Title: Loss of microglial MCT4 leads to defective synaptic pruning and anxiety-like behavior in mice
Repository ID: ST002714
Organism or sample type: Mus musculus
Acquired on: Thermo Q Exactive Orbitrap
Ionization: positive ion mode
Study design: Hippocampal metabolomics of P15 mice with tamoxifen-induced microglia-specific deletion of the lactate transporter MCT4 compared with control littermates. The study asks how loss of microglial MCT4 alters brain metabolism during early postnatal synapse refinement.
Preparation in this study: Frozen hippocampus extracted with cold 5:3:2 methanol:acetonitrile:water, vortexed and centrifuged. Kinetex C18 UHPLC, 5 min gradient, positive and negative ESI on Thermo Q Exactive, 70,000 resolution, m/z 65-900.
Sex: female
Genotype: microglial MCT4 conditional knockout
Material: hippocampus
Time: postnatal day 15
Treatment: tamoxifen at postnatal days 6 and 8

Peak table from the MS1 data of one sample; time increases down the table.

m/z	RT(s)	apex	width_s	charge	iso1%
239.149	102	4.2e5	1	-	-
261.131	102	3.0e5	1	-	-
229.155	102	2.9e5	1	-	-
275.110	102	2.3e5	1	-	-
144.081	103	4.0e5	1	-	-
118.065	103	3.3e5	1	-	-
146.118	103	2.1e5	1	-	-
143.072	103	9.1e4	4	-	-
154.979	103	8.8e4	2	-	-
86.097	103	7.9e4	3	-	-
98.995	103	6.0e4	4	-	-
154.984	103	3.3e5	5	-	-
111.985	103	3.3e5	20	-	-
111.541	103	2.5e5	7	-	-
154.981	103	1.4e5	4	-	-
229.137	103	1.3e5	2	-	-
222.149	103	1.3e5	1	-	-
113.036	103	5.7e4	5	-	-
104.030	104	6.0e5	8	-	-
388.254	104	5.2e5	1	-	-
157.989	104	4.3e5	11	-	-
141.984	104	4.0e5	22	-	-
163.133	104	3.9e5	69	-	-
154.984	104	3.9e5	7	-	-
135.102	104	2.8e5	1	-	-
195.994	104	2.6e5	12	-	-
157.084	104	2.5e5	1	-	-
95.044	104	1.3e5	10	-	-
100.076	104	1.2e5	9	-	-
90.005	104	1.1e5	10	-	-
91.505	104	1.0e5	8	-	-
89.060	104	8.4e4	3	-	-
127.967	104	7.0e4	8	-	-
200.996	104	2.9e5	10	-	-
225.110	104	2.6e5	2	-	-
174.954	104	2.4e5	22	-	-
136.112	104	1.7e5	7	-	-
119.025	104	1.2e5	6	-	-
103.050	104	1.0e5	69	-	-
167.107	104	8.6e4	3	-	-
119.037	104	8.3e4	8	-	-
128.071	104	5.1e4	6	-	-
150.996	104	8.9e4	10	-	-
99.081	104	8.6e4	5	-	-
355.876	104	5.9e4	5	-	-
113.071	105	2.8e5	13	-	-
112.520	105	1.2e5	4	-	-
110.027	105	1.0e5	8	-	-
135.992	105	8.1e4	10	-	-
169.006	105	7.4e4	7	-	-
212.144	105	6.0e5	72	-	-
114.091	105	5.1e5	2	-	-
88.509	105	4.8e5	11	-	-
124.087	105	2.2e5	7	-	-
113.017	105	2.2e5	10	-	-
74.097	105	1.9e5	11	-	-
174.999	105	1.4e5	6	-	-
169.978	105	5.9e5	11	-	-
153.994	105	4.5e5	9	-	-
171.149	105	4.5e5	71	-	-
155.987	105	3.2e5	11	-	-
111.023	105	2.6e5	5	-	-
90.007	105	2.2e5	9	-	-
159.084	105	2.0e5	7	-	-
140.986	105	1.9e5	14	-	-
178.991	105	1.4e5	12	-	-
164.067	105	1.4e5	9	-	-
116.524	105	8.0e4	8	-	-
164.144	105	7.4e4	3	-	-
85.065	105	6.8e4	32	-	-
158.986	106	4.5e5	10	-	-
185.115	106	4.0e5	30	-	-
167.999	106	3.3e5	10	-	-
199.015	106	1.9e5	9	-	-
149.024	106	1.3e5	3	-	-
215.126	106	1.2e5	1	-	-
123.081	106	1.0e5	51	-	-
208.040	106	5.9e5	8	-	-
90.009	106	5.3e5	10	-	-
213.983	106	4.7e5	10	-	-
111.522	106	3.7e5	9	-	-
328.915	106	3.3e5	12	-	-
181.015	106	3.0e5	10	-	-
212.012	106	2.7e5	6	-	-
90.507	106	2.7e5	6	-	-
239.175	106	2.4e5	3	-	-
778.698	106	1.6e5	2	-	-
143.011	106	1.6e5	8	-	-
112.519	106	1.6e5	2	-	-
122.097	106	1.5e5	14	-	-
183.986	106	1.2e5	3	-	-
123.046	106	1.1e5	5	-	-
681.362	106	1.1e5	2	-	-
178.159	106	8.6e4	3	-	-
114.017	106	7.4e4	4	-	-
226.012	106	7.0e4	5	-	-
166.991	106	7.0e4	9	-	-
94.065	106	6.8e4	5	-	-
227.011	106	6.7e4	4	-	-
149.988	106	5.8e4	5	-	-
68.993	106	6.1e5	5	-	-
260.186	106	4.8e5	1	-	-
176.144	106	3.0e5	4	-	-
118.032	106	2.5e5	3	-	-
124.544	106	1.5e5	7	-	-
89.008	106	1.2e5	10	-	-
183.010	106	1.1e5	10	-	-
137.000	106	9.9e4	8	-	-
165.983	106	7.9e4	9	-	-
179.014	106	7.2e4	9	-	-
119.014	106	6.8e4	3	-	-
223.142	107	4.9e5	1	-	-
681.235	107	1.2e5	1	-	-
778.554	107	8.4e4	2	-	-
167.107	107	5.6e4	4	-	-
171.100	107	3.2e5	3	-	-
215.979	107	2.9e5	3	-	-
90.507	107	2.2e5	1	-	-
681.486	107	1.1e5	3	-	-
73.065	107	5.9e4	4	-	-
181.048	107	5.8e4	4	-	-
146.981	107	5.3e5	10	-	-
109.524	107	4.3e5	8	-	-
778.413	107	1.4e5	3	-	-
129.536	107	1.3e5	8	-	-
112.520	107	1.2e5	4	-	-
202.126	107	8.8e4	2	-	-
199.181	107	8.1e4	4	-	-
108.023	107	7.0e4	6	-	-
195.020	107	6.8e4	7	-	-
162.575	107	6.6e4	4	-	-
468.309	107	6.0e4	4	-	-
67.996	107	5.8e4	3	-	-
134.045	107	5.2e4	5	-	-
141.014	107	4.7e4	7	-	-
184.990	107	3.8e4	4	-	-
123.049	108	6.1e5	8	-	-
204.106	108	4.9e5	1	-	-
130.522	108	2.1e5	7	-	-
132.035	108	1.2e5	7	-	-
157.006	108	8.5e4	7	-	-
173.079	108	6.3e4	4	-	-
222.017	108	5.4e4	5	-	-
125.096	108	4.7e4	6	-	-
144.102	108	4.6e4	4	-	-
86.097	108	4.1e4	7	-	-
110.016	108	6.9e5	3	-	-
299.149	108	1.3e5	1	-	-
135.081	108	9.3e4	2	-	-
140.068	108	5.4e4	4	-	-
128.071	108	4.5e4	3	-	-
172.134	109	3.4e5	2	-	-
72.937	109	1.2e5	2	-	-
109.101	109	7.0e4	4	-	-
300.278	109	3.8e4	4	-	-
213.142	109	4.8e5	4	1	12
91.006	109	1.2e5	10	-	-
145.986	109	5.7e4	7	-	-
224.989	109	5.3e4	7	-	-
211.132	109	4.5e4	5	-	-
137.097	109	4.2e4	5	-	-
154.986	109	3.6e5	2	-	-
310.162	109	1.0e5	5	-	-
257.168	109	5.0e4	4	-	-
132.531	110	4.7e5	9	-	-
223.989	110	4.4e5	12	-	-
81.045	110	2.4e5	11	-	-
116.107	110	2.4e5	6	-	-
194.118	110	1.6e5	3	-	-
296.147	110	1.2e5	3	2	28
273.167	110	8.4e4	2	-	-
207.018	110	8.1e4	8	-	-
330.228	110	8.0e4	2	-	-
155.143	110	7.4e4	2	-	-
247.167	110	7.2e4	7	-	-
278.610	110	6.5e4	6	-	-
133.530	110	6.5e4	8	-	-
355.876	110	4.5e4	3	-	-
195.138	110	4.2e4	6	-	-
201.991	110	4.1e4	3	-	-
145.170	110	4.0e4	4	-	-
192.022	110	3.9e4	6	-	-
186.119	110	3.7e4	2	-	-
110.033	110	2.7e4	5	-	-
76.076	110	2.7e4	6	-	-
194.022	110	3.6e5	8	-	-
205.017	110	3.0e5	7	-	-
372.244	110	2.7e5	3	1	32
180.022	110	2.4e5	7	-	-
399.770	110	1.7e5	5	2	65
522.356	110	1.4e5	6	1	31
438.298	110	1.3e5	5	-	-
497.343	110	1.1e5	5	-	-
119.523	110	9.9e4	2	-	-
376.191	110	9.9e4	1	-	-
163.991	110	9.5e4	6	-	-
288.641	110	7.3e4	6	-	-
188.958	110	6.7e4	7	-	-
223.181	110	6.3e4	6	-	-
106.046	110	5.5e4	5	-	-
